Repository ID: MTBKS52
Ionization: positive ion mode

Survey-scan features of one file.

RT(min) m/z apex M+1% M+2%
0.70 410.932 1.0e2 - -
0.70 524.906 9.8e1 - -
0.70 130.045 9.5e1 - -
0.70 411.935 7.4e1 - -
0.70 496.916 6.7e1 - -
0.71 223.993 5.2e2 - -
0.71 640.891 4.1e2 - -
0.71 111.013 3.2e2 - -
0.71 641.884 3.1e2 - -
0.71 140.966 3.1e2 - -
0.71 671.843 2.8e2 60 42
0.71 669.844 2.5e2 - -
0.71 382.935 2.4e2 - -
0.71 413.892 2.4e2 - -
0.71 642.880 2.3e2 - -
0.71 225.993 1.9e2 - -
0.71 268.956 1.8e2 - -
0.71 384.937 1.8e2 - -
0.71 383.937 1.7e2 - -
0.71 643.874 1.4e2 - -
0.71 170.072 1.4e2 - -
0.71 415.888 1.3e2 - -
0.71 183.970 1.3e2 - -
0.71 151.041 1.3e2 - -
0.71 202.978 1.1e2 - -
0.71 700.799 1.0e2 - -
0.71 444.840 1.0e2 - -
0.71 245.026 9.0e1 - -
0.71 644.866 8.6e1 - -
0.71 441.886 8.3e1 - -
0.71 613.882 7.8e1 - -
0.71 131.044 6.7e1 - -
0.71 755.855 6.6e1 - -
0.71 614.880 6.3e1 - -
0.71 110.268 6.2e1 - -
0.72 110.002 8.2e2 - -
0.72 182.968 3.9e2 - -
0.72 129.042 3.7e2 - -
0.72 213.923 3.3e2 24 -
0.72 254.948 3.3e2 27 17
0.72 638.889 3.1e2 - -
0.72 200.978 2.9e2 - -
0.72 639.894 2.7e2 - -
0.72 670.846 2.3e2 - -
0.72 224.999 1.8e2 - -
0.72 128.025 1.7e2 - -
0.72 114.992 1.5e2 - -
0.72 414.898 1.2e2 - -
0.72 385.926 1.1e2 - -
0.72 112.973 9.7e1 - -
0.72 201.980 9.6e1 - -
0.72 527.890 9.3e1 - -
0.72 526.911 9.3e1 - -
0.72 555.871 7.6e1 - -
0.72 525.907 6.6e1 - -
0.72 296.953 6.3e1 - -
0.73 112.010 2.9e2 - -
0.73 243.026 2.6e2 - -
0.73 184.966 1.5e2 20 -
0.73 231.936 9.2e1 - -
0.73 244.026 9.0e1 - -
0.76 320.873 9.9e2 - -
0.76 322.872 4.2e2 - -
0.78 274.881 2.7e2 - -
0.78 190.919 1.2e2 - -
0.78 276.878 7.7e1 - -
0.79 380.772 3.4e2 - -
0.79 632.660 2.9e2 - -
0.79 716.616 2.5e2 - -
0.79 718.613 1.8e2 - -
0.79 700.646 1.7e2 - -
0.79 802.576 1.2e2 - -
0.79 294.855 1.1e2 - -
0.79 1060.447 8.1e1 - -
0.79 1030.516 7.1e1 - -
0.79 290.851 2.7e3 - -
0.79 122.927 9.8e2 - -
0.79 292.853 9.2e2 - -
0.79 542.739 6.0e2 - -
0.79 208.891 5.2e2 - -
0.79 458.777 5.0e2 - -
0.79 544.738 3.0e2 - -
0.79 460.777 2.6e2 - -
0.79 124.928 1.9e2 - -
0.79 784.594 1.4e2 - -
0.79 874.531 8.1e1 - -
0.81 112.900 5.6e2 - -
0.82 175.123 3.0e2 - -
0.82 204.876 2.6e2 - -
0.83 185.038 3.8e2 - -
0.83 171.024 3.2e2 - -
0.83 332.835 7.9e1 - -
0.84 104.104 6.0e2 - -
0.84 105.114 9.2e1 - -
0.85 130.051 4.8e2 - -
0.85 102.058 1.6e2 - -
0.85 174.900 1.3e2 - -
0.85 258.117 1.1e2 - -
0.85 305.145 7.6e1 - -
0.86 219.034 2.1e2 - -
0.86 215.026 2.0e2 - -
0.86 104.073 1.5e2 - -
0.86 149.072 6.2e1 - -
0.86 134.055 6.2e1 - -
0.87 148.063 5.0e2 - -
0.87 147.079 3.9e2 - -
0.89 455.123 9.7e2 19 -
0.90 138.058 2.5e2 - -
0.90 293.067 1.1e3 - -
0.90 294.075 1.2e2 - -
0.91 263.021 6.4e2 - -
0.91 148.066 3.0e2 - -
0.92 543.138 7.9e2 20 13
0.92 276.124 6.8e2 - -
0.92 335.071 4.6e2 - -
0.92 325.116 4.5e2 - -
0.92 116.072 4.4e2 10 -
0.92 489.201 2.5e2 - -
0.92 343.131 2.3e2 - -
0.92 503.214 2.0e2 - -
0.92 1065.313 1.8e2 61 -
0.92 325.049 1.0e2 - -
0.92 476.171 7.4e1 - -
0.93 348.075 8.9e2 - -
0.93 127.042 2.3e2 - -
0.93 490.189 2.3e2 - -
0.93 277.118 2.0e2 - -
0.93 161.097 1.6e2 - -
0.93 145.055 1.5e2 - -
0.93 123.061 1.3e2 - -
0.93 707.218 1.1e2 - -
0.93 484.126 1.0e2 24 -
0.93 514.138 9.9e1 - -
0.93 289.101 9.1e1 - -
0.93 163.064 7.0e1 - -
0.93 279.056 6.8e1 - -
0.93 783.225 6.8e1 - -
0.93 217.135 6.7e1 - -
0.94 381.068 3.4e3 - -
0.94 382.088 9.5e2 - -
0.94 383.087 7.1e2 16 -
0.94 723.203 5.1e2 28 -
0.94 365.112 4.8e2 - -
0.94 490.184 2.7e2 - -
0.94 475.186 9.8e1 - -
0.94 133.066 8.6e1 - -
0.96 118.089 3.5e2 - -
0.96 799.132 6.6e1 - -
0.96 797.133 1.0e2 - -
0.97 277.040 1.9e2 - -
0.97 859.126 1.1e2 - -
0.98 242.996 4.0e2 - -
0.98 623.072 1.2e2 - -
0.98 280.955 9.5e1 - -
0.99 517.014 1.5e2 - -
1.16 382.088 1.0e2 - -
1.22 543.136 7.8e1 - -
1.24 276.125 1.1e2 - -
1.30 514.133 6.4e1 - -
1.32 118.089 2.2e2 - -
1.32 152.060 7.7e1 - -
1.33 348.073 1.0e3 14 3
1.33 484.123 2.0e2 - -
1.33 277.038 1.2e2 - -
1.33 146.098 6.8e1 - -
1.34 161.095 7.8e1 - -
1.40 133.037 9.3e1 - -
1.45 150.063 1.5e2 10 12
1.50 169.017 2.6e2 - -
1.50 242.996 2.1e2 - -
1.50 113.030 6.5e1 - -
1.51 143.037 7.0e1 - -
1.52 129.022 2.0e2 - -
1.52 393.992 2.0e2 - -
1.52 437.985 1.6e2 - -
1.52 438.991 1.4e2 - -
1.52 157.018 6.8e1 - -
1.52 111.012 6.5e1 - -
1.53 139.008 1.6e2 - -
1.54 673.183 9.6e1 22 -
1.55 337.096 2.7e2 23 -
1.56 337.603 6.7e1 - -
1.73 182.086 7.5e1 - -
1.73 141.962 6.2e1 - -
1.80 123.047 3.1e2 10 -
1.81 514.130 8.5e1 - -
1.81 323.090 7.8e1 - -
1.82 322.091 4.4e2 29 -
1.82 643.179 3.0e2 34 -
1.82 330.066 1.5e2 10 -
1.82 130.053 8.3e1 - -
1.83 332.145 1.6e2 - -
1.83 332.139 1.8e2 13 -
1.84 113.038 8.5e1 - -
1.84 229.159 7.5e1 - -
1.85 229.163 7.5e1 - -
1.87 182.082 6.3e2 - -
1.88 165.057 4.7e2 - -
1.88 136.079 2.7e2 10 -
1.88 613.165 2.1e2 24 14
